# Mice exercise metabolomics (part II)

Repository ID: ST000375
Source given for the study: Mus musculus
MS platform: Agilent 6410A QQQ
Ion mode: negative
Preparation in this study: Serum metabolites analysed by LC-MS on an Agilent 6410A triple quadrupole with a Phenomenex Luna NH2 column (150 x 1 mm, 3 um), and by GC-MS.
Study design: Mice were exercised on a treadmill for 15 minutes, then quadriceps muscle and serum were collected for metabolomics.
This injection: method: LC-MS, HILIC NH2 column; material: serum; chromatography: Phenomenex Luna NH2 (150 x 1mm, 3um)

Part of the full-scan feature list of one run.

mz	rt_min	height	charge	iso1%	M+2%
176.055	27.02	1.8e3	-	-	-
174.068	27.02	9.3e2	-	-	-
250.987	27.02	9.3e2	-	-	-
447.279	27.02	9.2e2	-	-	-
473.281	27.02	8.3e2	-	-	-
257.824	27.04	1.7e3	-	-	-
162.843	27.04	9.7e2	-	-	-
694.959	27.04	9.3e2	-	-	-
439.116	27.04	8.8e2	-	-	-
249.982	27.04	8.6e2	-	-	-
365.888	27.04	7.9e2	-	-	-
119.036	27.06	2.0e3	-	-	-
281.258	27.06	2.0e3	1	26	-
299.829	27.06	1.3e3	-	-	-
241.228	27.06	1.2e3	-	-	-
115.086	27.06	9.1e2	-	-	-
162.849	27.06	7.3e2	-	-	-
273.166	27.06	6.7e2	-	-	-
256.246	27.07	1.6e3	-	-	-
195.820	27.07	1.4e3	-	-	-
314.917	27.07	1.4e3	-	-	-
444.247	27.07	1.2e3	-	-	-
488.294	27.07	1.0e3	-	-	-
129.100	27.07	8.3e2	-	-	-
297.161	27.07	7.9e2	-	-	-
212.940	27.07	7.5e2	-	-	-
407.280	27.07	7.5e2	-	-	-
256.240	27.09	1.4e3	-	-	-
174.063	27.09	1.2e3	-	-	-
263.056	27.09	6.9e2	-	-	-
134.903	27.11	1.2e3	-	-	-
289.917	27.11	1.1e3	-	-	-
396.874	27.11	1.0e3	-	-	-
463.286	27.11	9.6e2	-	-	-
248.054	27.11	9.0e2	-	-	-
432.275	27.11	7.4e2	-	-	-
263.065	27.11	7.1e2	-	-	-
275.109	27.11	6.9e2	-	-	-
437.274	27.11	6.6e2	-	-	-
335.802	27.11	6.5e2	-	-	-
325.026	27.12	1.6e3	1	30	-
274.058	27.12	1.1e3	-	-	-
513.297	27.12	1.1e3	-	-	-
460.244	27.12	1.0e3	-	-	-
517.281	27.12	7.2e2	-	-	-
299.824	27.14	1.2e3	-	-	-
250.980	27.16	9.8e2	-	-	-
268.905	27.17	1.0e3	-	-	-
177.046	27.17	8.7e2	-	-	-
293.900	27.17	7.3e2	-	-	-
268.159	27.17	7.2e2	-	-	-
339.036	27.19	1.2e3	-	-	-
294.894	27.19	7.2e2	-	-	-
637.349	27.19	7.1e2	-	-	-
449.292	27.21	1.2e3	-	-	-
209.074	27.21	1.0e3	-	-	-
198.957	27.21	9.5e2	-	-	-
280.989	27.21	8.9e2	-	-	-
430.983	27.21	7.2e2	-	-	-
241.220	27.21	7.1e2	-	-	-
285.105	27.22	1.6e3	-	-	-
155.950	27.22	9.6e2	-	-	-
477.268	27.22	8.8e2	-	-	-
259.928	27.24	1.0e3	-	-	-
209.070	27.24	1.0e3	-	-	-
192.077	27.24	7.1e2	-	-	-
230.993	27.24	6.7e2	-	-	-
297.828	27.26	1.6e3	-	-	-
208.078	27.26	1.5e3	-	-	-
257.930	27.26	1.3e3	-	-	-
377.089	27.26	7.4e2	-	-	-
390.254	27.26	6.9e2	-	-	-
365.889	27.26	6.5e2	-	-	-
208.075	27.27	1.7e3	-	-	-
195.036	27.27	7.5e2	-	-	-
263.061	27.27	7.0e2	-	-	-
394.976	27.27	6.8e2	-	-	-
268.908	27.29	1.0e3	-	-	-
211.936	27.29	1.0e3	-	-	-
234.008	27.29	6.9e2	-	-	-
270.901	27.29	6.9e2	-	-	-
345.093	27.31	7.9e2	-	-	-
177.046	27.32	1.1e3	-	-	-
199.809	27.32	9.5e2	-	-	-
129.095	27.32	8.2e2	-	-	-
470.260	27.32	8.0e2	-	-	-
230.989	27.32	7.1e2	-	-	-
430.977	27.32	6.5e2	-	-	-
193.060	27.34	1.4e3	-	-	-
983.005	27.34	1.2e3	-	-	-
274.054	27.34	9.2e2	-	-	-
214.919	27.36	1.7e3	-	-	-
268.157	27.36	9.1e2	-	-	-
338.899	27.36	8.7e2	-	-	-
488.280	27.36	8.4e2	-	-	-
199.810	27.36	8.4e2	-	-	-
198.957	27.36	7.7e2	-	-	-
195.815	27.37	1.6e3	-	-	-
143.112	27.37	1.5e3	-	-	-
115.081	27.37	1.4e3	-	-	-
329.930	27.37	7.4e2	-	-	-
663.350	27.39	6.7e2	-	-	-
271.162	27.41	1.4e3	-	-	-
263.057	27.41	8.4e2	-	-	-
197.812	27.42	2.0e3	-	-	-
257.927	27.42	1.4e3	-	-	-
515.289	27.42	7.8e2	-	-	-
212.933	27.42	7.3e2	-	-	-
259.926	27.44	9.5e2	-	-	-
299.823	27.44	8.6e2	-	-	-
505.277	27.46	6.6e2	-	-	-
272.888	27.47	1.7e3	-	-	-
248.050	27.47	1.1e3	-	-	-
155.950	27.47	9.6e2	-	-	-
327.021	27.47	8.4e2	-	-	-
250.984	27.47	7.7e2	-	-	-
274.058	27.49	8.8e2	-	-	-
275.112	27.49	6.5e2	-	-	-
257.826	27.51	1.4e3	-	-	-
280.988	27.51	1.0e3	-	-	-
293.897	27.51	9.3e2	-	-	-
274.887	27.51	8.7e2	-	-	-
268.160	27.51	8.1e2	-	-	-
156.949	27.51	7.0e2	-	-	-
196.909	27.52	1.4e3	-	-	-
311.912	27.52	1.2e3	-	-	-
195.911	27.52	6.5e2	-	-	-
290.908	27.54	9.0e2	-	-	-
256.240	27.56	1.0e3	-	-	-
331.921	27.56	8.6e2	-	-	-
513.293	27.56	7.2e2	-	-	-
289.912	27.57	1.2e3	-	-	-
447.279	27.57	6.8e2	-	-	-
470.258	27.59	6.6e2	-	-	-
121.033	27.61	9.5e2	-	-	-
417.078	27.61	7.3e2	-	-	-
292.898	27.64	2.0e3	-	-	-
214.917	27.64	1.5e3	-	-	-
444.250	27.64	7.8e2	-	-	-
257.929	27.66	1.4e3	-	-	-
208.074	27.67	1.6e3	-	-	-
195.035	27.69	9.8e2	-	-	-
211.933	27.69	9.4e2	-	-	-
173.960	27.71	1.4e3	-	-	-
339.039	27.71	1.1e3	-	-	-
212.934	27.71	7.6e2	-	-	-
289.910	27.74	1.1e3	-	-	-
134.898	27.76	1.7e3	-	-	-
257.823	27.76	1.1e3	-	-	-
352.860	27.76	7.1e2	-	-	-
162.843	27.76	7.1e2	-	-	-
143.111	27.77	1.6e3	-	-	-
257.931	27.77	1.1e3	-	-	-
129.092	27.77	9.0e2	-	-	-
276.936	27.77	7.9e2	-	-	-
261.062	27.79	1.7e3	-	-	-
173.963	27.79	1.6e3	-	-	-
274.056	27.79	8.8e2	-	-	-
338.901	27.81	6.9e2	-	-	-
235.185	27.82	2.1e3	-	-	-
209.936	27.82	1.9e3	-	-	-
248.049	27.82	1.0e3	-	-	-
274.886	27.82	9.1e2	-	-	-
345.092	27.82	7.6e2	-	-	-
339.034	27.84	1.0e3	-	-	-
259.923	27.84	9.1e2	-	-	-
292.894	27.86	2.1e3	-	-	-
227.203	27.86	1.5e3	-	-	-
230.987	27.86	9.1e2	-	-	-
235.928	27.86	7.4e2	-	-	-
180.993	27.86	7.2e2	-	-	-
290.910	27.87	8.8e2	-	-	-
196.907	27.89	1.4e3	-	-	-
350.859	27.89	7.5e2	-	-	-
285.103	27.91	1.7e3	-	-	-
325.023	27.91	1.5e3	-	-	-
289.913	27.92	9.5e2	-	-	-
177.043	27.92	9.2e2	-	-	-
313.912	27.92	8.8e2	-	-	-
260.922	27.92	7.9e2	-	-	-
335.910	27.94	9.2e2	-	-	-
489.285	27.96	1.1e3	-	-	-
174.066	27.96	1.1e3	-	-	-
272.888	27.97	2.1e3	-	-	-
274.052	27.97	6.6e2	-	-	-
272.891	27.99	1.8e3	-	-	-
339.039	27.99	9.6e2	-	-	-
209.938	28.01	2.1e3	-	-	-
199.174	28.01	1.3e3	-	-	-
337.902	28.01	1.2e3	-	-	-
59.017	28.01	1.0e3	-	-	-
230.993	28.01	7.8e2	-	-	-
173.961	28.02	1.7e3	-	-	-
327.018	28.02	7.0e2	-	-	-
176.049	28.04	2.2e3	-	-	-
209.070	28.04	9.9e2	-	-	-
503.283	28.04	7.7e2	-	-	-
501.265	28.04	6.8e2	-	-	-
331.924	28.04	6.6e2	-	-	-
285.107	28.06	2.0e3	-	-	-
